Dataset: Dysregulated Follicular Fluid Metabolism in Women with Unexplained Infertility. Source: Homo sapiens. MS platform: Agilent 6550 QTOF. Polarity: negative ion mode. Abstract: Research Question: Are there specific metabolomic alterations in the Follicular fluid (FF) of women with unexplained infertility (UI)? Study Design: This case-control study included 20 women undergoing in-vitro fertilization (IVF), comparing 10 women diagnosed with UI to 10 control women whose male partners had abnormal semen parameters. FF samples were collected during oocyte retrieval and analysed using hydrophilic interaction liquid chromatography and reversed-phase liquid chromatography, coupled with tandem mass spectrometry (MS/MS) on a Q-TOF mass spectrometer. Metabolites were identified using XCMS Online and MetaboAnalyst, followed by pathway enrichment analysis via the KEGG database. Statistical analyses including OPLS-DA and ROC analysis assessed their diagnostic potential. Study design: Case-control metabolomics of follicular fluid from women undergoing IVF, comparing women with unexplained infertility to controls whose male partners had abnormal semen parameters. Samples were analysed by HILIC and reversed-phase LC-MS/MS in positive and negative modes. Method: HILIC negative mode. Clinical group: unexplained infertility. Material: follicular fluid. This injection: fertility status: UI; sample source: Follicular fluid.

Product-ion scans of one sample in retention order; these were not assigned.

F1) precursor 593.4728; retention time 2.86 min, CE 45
very strong (60-100%) | 279.2293,315.2504,297.2390
strong (25-60%) | 577.4780,575.4581,557.4493,313.2346,593.4726
medium (5-25%) | 141.1254,281.2439

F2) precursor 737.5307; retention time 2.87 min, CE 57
very strong (60-100%) | 168.0405
medium (5-25%) | 169.0410
weak (0-5%) | 279.2283,687.5370

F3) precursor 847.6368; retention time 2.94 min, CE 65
very strong (60-100%) | 168.0404
medium (5-25%) | 305.2433,283.2590
weak (0-5%) | 325.1800,169.0422,306.2497

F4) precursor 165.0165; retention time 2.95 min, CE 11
very strong (60-100%) | 121.0278
strong (25-60%) | 165.0157,121.0051
medium (5-25%) | 121.0477,122.0295,109.0193,104.0102,116.9940,111.0420,125.0329

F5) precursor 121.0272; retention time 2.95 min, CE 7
very strong (60-100%) | 121.0275
strong (25-60%) | 121.0739

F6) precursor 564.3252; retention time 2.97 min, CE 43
very strong (60-100%) | 279.2293
strong (25-60%) | 281.2445,283.2608
medium (5-25%) | 280.2321,282.2483,168.0403,224.0677,152.9921,242.0770,112.9835

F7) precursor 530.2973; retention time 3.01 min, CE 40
very strong (60-100%) | 255.2297
medium (5-25%) | 256.2330,224.0652
weak (0-5%) | 168.0402,152.9933

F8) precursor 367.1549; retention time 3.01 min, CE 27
very strong (60-100%) | 367.1550
weak (0-5%) | 172.1540,300.9845,191.0337,202.9866,352.1408,238.9919,108.9713,261.9986,217.0506

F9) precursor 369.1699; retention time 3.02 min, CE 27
very strong (60-100%) | 369.1693
weak (0-5%) | 179.9339,208.9043,315.1452,197.0088

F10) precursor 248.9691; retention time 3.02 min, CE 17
very strong (60-100%) | 248.9686
weak (0-5%) | 206.1590,209.9862,121.0624

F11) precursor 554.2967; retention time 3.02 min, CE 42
very strong (60-100%) | 279.2295
strong (25-60%) | 281.2445,283.2593,280.2321
medium (5-25%) | 224.0659,282.2466,168.0397
weak (0-5%) | 242.0735,152.9940

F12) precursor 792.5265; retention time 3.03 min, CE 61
very strong (60-100%) | 279.2293
strong (25-60%) | 255.2291
medium (5-25%) | 281.2441,168.0408,280.2326,256.2333
weak (0-5%) | 224.0655,282.2497

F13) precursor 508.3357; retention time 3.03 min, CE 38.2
very strong (60-100%) | 283.2613
medium (5-25%) | 284.2636,224.0644
weak (0-5%) | 285.2683,152.9929

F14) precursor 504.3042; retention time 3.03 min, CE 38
very strong (60-100%) | 279.2285,281.2437
strong (25-60%) | 283.2601,280.2325
medium (5-25%) | 282.2482,224.0656,168.0409,152.9952,242.0760
weak (0-5%) | 225.0524

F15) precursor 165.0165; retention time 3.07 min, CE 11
very strong (60-100%) | 121.0276
strong (25-60%) | 122.0298,132.8648
medium (5-25%) | 123.0211,123.0452

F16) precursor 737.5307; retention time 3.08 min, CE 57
very strong (60-100%) | 168.0405
weak (0-5%) | 169.0433

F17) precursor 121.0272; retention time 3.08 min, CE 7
very strong (60-100%) | 121.0274

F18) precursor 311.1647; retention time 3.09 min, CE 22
very strong (60-100%) | 311.1636,183.0086
medium (5-25%) | 184.0153,197.0226
weak (0-5%) | 119.0456,185.0163,161.0728

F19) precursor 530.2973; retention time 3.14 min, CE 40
very strong (60-100%) | 255.2298
medium (5-25%) | 256.2328,224.0658
weak (0-5%) | 168.0402,152.9932

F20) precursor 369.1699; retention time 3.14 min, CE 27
very strong (60-100%) | 369.1697
weak (0-5%) | 164.1546,165.2059,126.9007,307.2936,156.9536,311.1572,282.9711,316.1397,219.0224

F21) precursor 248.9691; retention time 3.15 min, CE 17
very strong (60-100%) | 248.9688
weak (0-5%) | 229.9883,135.0288

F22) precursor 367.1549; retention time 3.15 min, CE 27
very strong (60-100%) | 367.1539
medium (5-25%) | 178.9872,311.1621
weak (0-5%) | 173.1101,184.0155,164.1982,135.0005,206.9784,131.9873,172.9590

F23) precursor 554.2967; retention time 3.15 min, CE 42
very strong (60-100%) | 279.2299
strong (25-60%) | 281.2444,283.2600
medium (5-25%) | 280.2325,224.0660,282.2469,168.0400,152.9926

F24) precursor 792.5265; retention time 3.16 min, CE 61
very strong (60-100%) | 279.2289
strong (25-60%) | 255.2292,281.2450
medium (5-25%) | 280.2332,168.0405,256.2331,224.0656,282.2464

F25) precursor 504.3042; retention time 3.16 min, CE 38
very strong (60-100%) | 279.2290,281.2446
strong (25-60%) | 283.2590,280.2333
medium (5-25%) | 224.0653,282.2465,227.2001,168.0414
weak (0-5%) | 281.2190,235.9880

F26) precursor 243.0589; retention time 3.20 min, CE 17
very strong (60-100%) | 110.0219
strong (25-60%) | 165.0885
medium (5-25%) | 122.0229,108.0427,122.0327,123.0430,108.0211,164.0779,125.0913,101.0446

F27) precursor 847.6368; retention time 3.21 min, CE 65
very strong (60-100%) | 168.0402
weak (0-5%) | 283.2606

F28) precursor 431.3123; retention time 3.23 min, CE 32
very strong (60-100%) | 331.2226
medium (5-25%) | 332.2248
weak (0-5%) | 187.0954,189.9867,363.9994,347.3271,140.9927,328.9714,119.0139,296.0094

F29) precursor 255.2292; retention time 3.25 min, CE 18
very strong (60-100%) | 255.2286
strong (25-60%) | 175.0409
medium (5-25%) | 193.1477,135.0411,227.0040,214.9861,152.9962,219.8422,164.9889,213.0655

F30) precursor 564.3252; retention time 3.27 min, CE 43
very strong (60-100%) | 279.2289,281.2442
strong (25-60%) | 283.2609,280.2315
medium (5-25%) | 282.2471,224.0656,547.4329,152.9932,242.0779,168.0397

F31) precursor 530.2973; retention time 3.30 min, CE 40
very strong (60-100%) | 255.2295
medium (5-25%) | 256.2321,224.0654
weak (0-5%) | 168.0403

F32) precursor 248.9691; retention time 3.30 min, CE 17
very strong (60-100%) | 248.9680
weak (0-5%) | 121.0622,208.0033,180.9915,163.1069,161.0544

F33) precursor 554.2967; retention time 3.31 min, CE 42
very strong (60-100%) | 279.2293,281.2447
strong (25-60%) | 283.2601
medium (5-25%) | 224.0652,280.2318,282.2478,168.0394,152.9930,242.0772

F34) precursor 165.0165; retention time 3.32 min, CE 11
very strong (60-100%) | 121.0277
strong (25-60%) | 122.0298
medium (5-25%) | 114.9967,132.8610,108.0175,165.0157

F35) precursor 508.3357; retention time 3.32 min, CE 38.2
very strong (60-100%) | 283.2607
medium (5-25%) | 284.2648,224.0673
weak (0-5%) | 168.0402,285.2620,152.9922,281.2458

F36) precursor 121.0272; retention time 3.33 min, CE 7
very strong (60-100%) | 121.0275

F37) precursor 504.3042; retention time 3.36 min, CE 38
very strong (60-100%) | 279.2290,281.2442
strong (25-60%) | 283.2595
medium (5-25%) | 168.0411,224.0660,280.2345,227.1990,282.2471
weak (0-5%) | 152.9947,110.0243

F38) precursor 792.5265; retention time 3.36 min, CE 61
very strong (60-100%) | 279.2289,255.2290
strong (25-60%) | 281.2440,168.0399
medium (5-25%) | 280.2319,256.2314,282.2467

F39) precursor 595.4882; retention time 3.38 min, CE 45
very strong (60-100%) | 315.2489,297.2405
strong (25-60%) | 279.2288,595.4857,171.1018,577.4736,125.0930,141.1256,313.2325,578.4836

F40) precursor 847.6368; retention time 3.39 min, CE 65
very strong (60-100%) | 168.0404
medium (5-25%) | 169.0434

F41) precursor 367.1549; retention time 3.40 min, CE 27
very strong (60-100%) | 367.1550
medium (5-25%) | 222.9823,112.9812,163.1195,323.3245,265.0423,281.9972,129.0298,116.9968,323.2182

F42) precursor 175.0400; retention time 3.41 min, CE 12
very strong (60-100%) | 175.0407
medium (5-25%) | 119.0143,132.9937,102.9832,101.0036,120.0149,118.9937,156.9763,150.0175
weak (0-5%) | 108.9931

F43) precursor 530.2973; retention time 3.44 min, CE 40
very strong (60-100%) | 255.2295
medium (5-25%) | 224.0657,256.2313

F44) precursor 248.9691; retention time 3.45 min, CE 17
very strong (60-100%) | 248.9686
weak (0-5%) | 113.0212,116.0094

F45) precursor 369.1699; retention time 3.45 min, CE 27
very strong (60-100%) | 369.1681
weak (0-5%) | 187.0083,254.9801,223.9764,312.1407,208.0682,312.1653,272.9973,261.9977,209.1142

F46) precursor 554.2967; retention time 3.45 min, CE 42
very strong (60-100%) | 279.2293
strong (25-60%) | 281.2440,283.2599
medium (5-25%) | 224.0665,280.2326,168.0401,282.2461,152.9913
weak (0-5%) | 242.0761

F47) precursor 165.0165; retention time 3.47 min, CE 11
very strong (60-100%) | 121.0269
strong (25-60%) | 122.0399,132.8649

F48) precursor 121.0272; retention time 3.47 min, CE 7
very strong (60-100%) | 121.0253

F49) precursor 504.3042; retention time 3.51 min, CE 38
very strong (60-100%) | 279.2286
strong (25-60%) | 281.2437,283.2599,224.0649,227.1991
medium (5-25%) | 280.2335,168.0412,152.9937,282.2463,228.1989

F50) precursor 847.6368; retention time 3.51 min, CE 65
very strong (60-100%) | 168.0405
weak (0-5%) | 169.0430

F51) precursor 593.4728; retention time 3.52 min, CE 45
very strong (60-100%) | 315.2480,297.2411
strong (25-60%) | 279.2287,313.2345,171.1002,281.2439,593.4708,295.2253,577.4775,575.4606

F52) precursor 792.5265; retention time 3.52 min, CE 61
very strong (60-100%) | 279.2285
strong (25-60%) | 255.2287,281.2446,168.0395,280.2319
medium (5-25%) | 224.0661,256.2310
weak (0-5%) | 169.0425,282.2467

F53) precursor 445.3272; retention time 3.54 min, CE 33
very strong (60-100%) | 403.3480,146.9768,162.8364,388.9743,412.3110
strong (25-60%) | 383.3276,429.3351,145.0840,402.3396,401.3405

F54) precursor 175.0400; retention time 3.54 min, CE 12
very strong (60-100%) | 175.0406
medium (5-25%) | 119.0116,143.0109,103.0177,117.0177,161.0107,129.0249,108.0175,121.0165,103.9103

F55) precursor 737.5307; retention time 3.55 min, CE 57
very strong (60-100%) | 168.0402
medium (5-25%) | 279.2314,169.0430
weak (0-5%) | 687.5375

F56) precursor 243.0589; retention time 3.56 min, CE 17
very strong (60-100%) | 165.0882
strong (25-60%) | 110.0239
medium (5-25%) | 164.0805,107.9994,129.0281,166.0962,225.0095
weak (0-5%) | 124.0149,201.0525,108.0175

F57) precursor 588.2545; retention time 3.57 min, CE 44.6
very strong (60-100%) | 573.4426,305.2451,555.4384,277.2170,201.1101,197.1466,171.1027,255.2279,295.2260
strong (25-60%) | 443.3254

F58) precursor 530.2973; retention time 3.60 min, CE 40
very strong (60-100%) | 255.2295
medium (5-25%) | 256.2321,224.0634
weak (0-5%) | 168.0389

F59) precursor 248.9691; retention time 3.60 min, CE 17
very strong (60-100%) | 248.9690
weak (0-5%) | 155.9168,182.9823,139.0026,178.9894,124.9985

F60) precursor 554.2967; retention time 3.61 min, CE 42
very strong (60-100%) | 279.2287
strong (25-60%) | 281.2444
medium (5-25%) | 283.2598,280.2321,224.0654,168.0404,152.9927,282.2509
